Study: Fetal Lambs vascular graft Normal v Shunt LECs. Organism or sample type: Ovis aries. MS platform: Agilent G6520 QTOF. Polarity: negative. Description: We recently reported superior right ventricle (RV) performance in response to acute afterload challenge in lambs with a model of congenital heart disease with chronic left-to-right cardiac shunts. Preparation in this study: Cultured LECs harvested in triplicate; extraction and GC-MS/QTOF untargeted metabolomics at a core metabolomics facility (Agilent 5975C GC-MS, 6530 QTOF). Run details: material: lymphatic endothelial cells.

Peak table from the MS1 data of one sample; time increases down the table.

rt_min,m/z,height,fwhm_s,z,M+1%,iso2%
22.17,280.940,1.0e3,13,-,-,-
22.17,264.036,9.4e2,22,-,-,-
22.17,460.897,7.6e2,18,-,-,-
22.18,410.854,1.6e3,54,-,-,-
22.18,256.235,1.2e3,146,-,-,-
22.18,552.817,9.5e2,54,-,-,-
22.18,416.869,8.0e2,13,-,-,-
22.20,209.005,9.8e2,55,-,-,-
22.20,259.922,8.8e2,8,-,-,-
22.20,205.015,8.3e2,20,-,-,-
22.22,496.883,8.6e2,9,-,-,-
22.22,158.920,8.1e2,67,-,-,-
22.23,193.025,1.5e3,7,-,-,-
22.25,176.930,1.6e3,121,-,-,-
22.25,196.882,1.1e3,6,-,-,-
22.25,416.804,1.0e3,15,-,-,-
22.25,318.897,8.5e2,8,-,-,-
22.27,500.858,1.0e3,11,-,-,-
22.28,294.890,1.3e3,9,-,-,-
22.32,434.868,1.2e3,44,-,-,-
22.32,186.977,1.2e3,33,-,-,-
22.32,293.890,1.1e3,69,-,-,-
22.32,300.999,7.9e2,5,-,-,-
22.33,807.990,1.3e3,94,-,-,-
22.35,536.806,1.1e3,66,-,-,-
22.38,233.042,9.1e2,15,-,-,-
22.38,191.009,8.3e2,15,-,-,-
22.38,468.882,8.2e2,37,-,-,-
22.40,535.808,1.2e3,47,-,-,-
22.40,161.004,8.8e2,80,-,-,-
22.40,286.911,8.8e2,33,-,-,-
22.43,424.834,8.6e2,11,-,-,-
22.43,233.045,8.3e2,10,-,-,-
22.47,311.169,8.4e2,18,-,-,-
22.47,253.026,8.1e2,45,-,-,-
22.47,422.842,8.0e2,12,-,-,-
22.50,517.849,9.0e2,24,-,-,-
22.50,243.969,8.2e2,12,-,-,-
22.52,248.971,1.3e3,12,-,-,-
22.52,122.968,1.0e3,38,-,-,-
22.52,430.838,9.3e2,24,-,-,-
22.52,442.857,8.8e2,54,-,-,-
22.53,166.021,9.2e2,29,-,-,-
22.53,168.963,8.0e2,9,-,-,-
22.55,264.032,1.1e3,21,-,-,-
22.55,533.810,8.6e2,25,-,-,-
22.55,214.914,8.3e2,36,-,-,-
22.57,443.254,9.9e2,18,-,-,-
22.58,434.875,9.1e2,12,-,-,-
22.58,594.776,8.3e2,25,-,-,-
22.60,496.883,9.0e2,8,-,-,-
22.60,168.836,8.6e2,36,-,-,-
22.62,535.811,1.2e3,11,-,-,-
22.62,138.939,1.1e3,49,-,-,-
22.62,441.242,8.7e2,17,-,-,-
22.63,282.251,1.3e3,86,-,-,-
22.63,197.036,1.0e3,11,-,-,-
22.63,198.956,8.4e2,13,-,-,-
22.65,706.989,1.4e3,11,-,-,-
22.67,196.884,1.2e3,10,-,-,-
22.67,445.187,8.4e2,13,-,-,-
22.67,284.266,7.9e2,41,-,-,-
22.68,252.907,1.6e3,33,-,-,-
22.68,193.027,1.5e3,8,-,-,-
22.68,354.852,1.0e3,64,-,-,-
22.68,1176.235,9.3e2,56,1,39,-
22.72,429.238,7.6e2,10,-,-,-
22.73,265.034,1.5e3,41,-,-,-
22.73,186.973,1.4e3,21,-,-,-
22.73,218.923,1.0e3,26,-,-,-
22.75,257.921,1.2e3,27,-,-,-
22.77,458.833,9.0e2,7,-,-,-
22.78,222.027,1.3e3,47,-,-,-
22.78,439.870,1.0e3,14,-,-,-
22.78,286.913,8.8e2,21,-,-,-
22.80,396.217,1.1e3,38,-,-,-
22.80,243.968,8.7e2,22,-,-,-
22.82,407.279,7.7e2,37,-,-,-
22.83,418.867,7.6e2,16,-,-,-
22.85,166.024,9.9e2,16,-,-,-
22.85,416.872,8.8e2,17,-,-,-
22.87,251.016,1.0e3,20,-,-,-
22.87,415.872,8.9e2,8,-,-,-
22.87,256.238,7.9e2,8,-,-,-
22.90,196.880,1.6e3,29,-,-,-
22.90,280.937,9.9e2,13,-,-,-
22.90,325.185,9.5e2,20,-,-,-
22.90,137.937,8.7e2,36,-,-,-
22.92,163.005,8.2e2,23,-,-,-
22.92,134.973,7.9e2,37,-,-,-
22.95,439.865,1.1e3,9,-,-,-
22.95,318.896,8.5e2,45,-,-,-
22.95,424.840,7.8e2,46,-,-,-
22.97,430.839,9.5e2,30,-,-,-
22.98,122.968,9.4e2,20,-,-,-
22.98,417.248,7.7e2,19,-,-,-
23.00,193.027,1.5e3,10,-,-,-
23.00,265.033,1.4e3,68,-,-,-
23.00,186.974,1.4e3,21,-,-,-
23.00,197.038,9.1e2,21,-,-,-
23.00,233.043,9.0e2,7,-,-,-
23.02,300.993,1.1e3,36,-,-,-
23.02,205.014,9.8e2,22,-,-,-
23.02,138.941,9.5e2,23,-,-,-
23.03,227.201,1.0e3,21,-,-,-
23.03,199.172,1.0e3,17,-,-,-
23.03,254.951,9.7e2,66,-,-,-
23.03,416.808,9.1e2,33,-,-,-
23.05,220.922,9.3e2,10,-,-,-
23.07,319.227,8.9e2,43,-,-,-
23.07,280.236,7.7e2,45,-,-,-
23.08,218.924,1.1e3,54,-,-,-
23.08,177.040,8.6e2,8,-,-,-
23.10,455.834,1.1e3,59,-,-,-
23.10,166.020,1.1e3,25,-,-,-
23.12,691.974,1.2e3,149,-,-,-
23.12,439.870,1.0e3,32,-,-,-
23.12,462.897,8.8e2,58,-,-,-
23.13,519.845,1.0e3,21,-,-,-
23.13,205.017,9.4e2,6,-,-,-
23.15,214.912,1.0e3,13,-,-,-
23.17,196.887,1.3e3,11,-,-,-
23.17,209.007,8.3e2,23,-,-,-
23.20,201.110,7.7e2,17,-,-,-
23.23,519.851,9.1e2,14,-,-,-
23.25,196.881,1.4e3,10,-,-,-
23.25,372.869,8.4e2,41,-,-,-
23.25,442.850,7.8e2,13,-,-,-
23.27,193.029,1.4e3,5,-,-,-
23.27,443.257,9.6e2,57,-,-,-
23.27,1062.016,8.1e2,89,-,-,-
23.28,199.170,1.1e3,13,-,-,-
23.28,1176.232,8.4e2,99,-,-,-
23.30,222.027,1.6e3,71,-,-,-
23.30,205.013,8.7e2,8,-,-,-
23.30,415.869,8.6e2,22,-,-,-
23.30,354.851,8.4e2,14,-,-,-
23.32,176.044,1.3e3,89,-,-,-
23.32,253.026,9.7e2,38,-,-,-
23.32,280.936,8.2e2,12,-,-,-
23.33,214.915,1.0e3,32,-,-,-
23.33,580.811,9.9e2,141,-,-,-
23.35,458.836,8.4e2,11,-,-,-
23.35,477.835,8.3e2,21,-,-,-
23.37,380.899,7.9e2,13,-,-,-
23.38,457.831,1.3e3,92,-,-,-
23.38,122.967,1.0e3,62,-,-,-
23.38,396.218,9.8e2,62,-,-,-
23.38,168.963,9.8e2,34,-,-,-
23.38,441.866,8.3e2,19,-,-,-
23.38,122.035,7.9e2,8,-,-,-
23.40,496.878,8.1e2,28,-,-,-
23.40,982.286,7.7e2,7,-,-,-
23.42,98.952,1.5e3,36,-,-,-
23.42,196.886,1.5e3,12,-,-,-
23.42,413.849,8.3e2,10,-,-,-
23.43,519.845,7.7e2,15,-,-,-
23.45,294.888,1.5e3,100,-,-,-
23.45,233.038,9.2e2,12,-,-,-
23.45,490.802,8.3e2,34,-,-,-
23.47,198.956,9.2e2,23,-,-,-
23.48,443.249,8.3e2,14,-,-,-
23.50,318.891,9.8e2,9,-,-,-
23.52,116.072,1.1e3,36,-,-,-
23.52,197.037,1.0e3,29,-,-,-
23.53,253.023,9.1e2,9,-,-,-
23.53,158.920,8.7e2,81,-,-,-
23.53,166.020,7.6e2,14,-,-,-
23.53,205.010,7.6e2,13,-,-,-
23.55,256.239,1.1e3,18,-,-,-
23.55,372.872,8.2e2,18,-,-,-
23.55,323.007,7.8e2,26,-,-,-
23.57,312.895,1.2e3,112,-,-,-
23.57,429.240,7.9e2,36,-,-,-
23.58,282.252,1.3e3,128,-,-,-
23.58,171.138,1.2e3,89,-,-,-
23.60,305.217,1.0e3,12,-,-,-
23.60,280.235,7.9e2,49,-,-,-
23.62,209.005,8.6e2,9,-,-,-
23.63,248.971,1.1e3,6,-,-,-
23.67,358.878,1.6e3,146,-,-,-
23.67,415.864,8.1e2,13,-,-,-
23.68,252.909,1.5e3,44,-,-,-
23.68,438.860,1.3e3,8,-,-,-
23.68,579.813,1.1e3,99,-,-,-
23.68,533.811,1.0e3,63,-,-,-
23.70,424.839,9.7e2,20,-,-,-
23.70,122.970,8.2e2,12,-,-,-
23.72,257.923,1.3e3,111,-,-,-
23.72,354.851,1.1e3,46,-,-,-
23.72,399.861,1.0e3,21,-,-,-
23.73,638.781,1.0e3,106,-,-,-
23.73,406.864,9.9e2,50,-,-,-
23.73,163.005,8.4e2,20,-,-,-
23.73,177.033,8.3e2,10,-,-,-
23.73,350.843,8.1e2,39,-,-,-
23.73,520.845,7.8e2,12,-,-,-
23.77,256.897,1.4e3,21,-,-,-
23.77,254.956,1.1e3,14,-,-,-
23.78,176.926,1.4e3,16,-,-,-
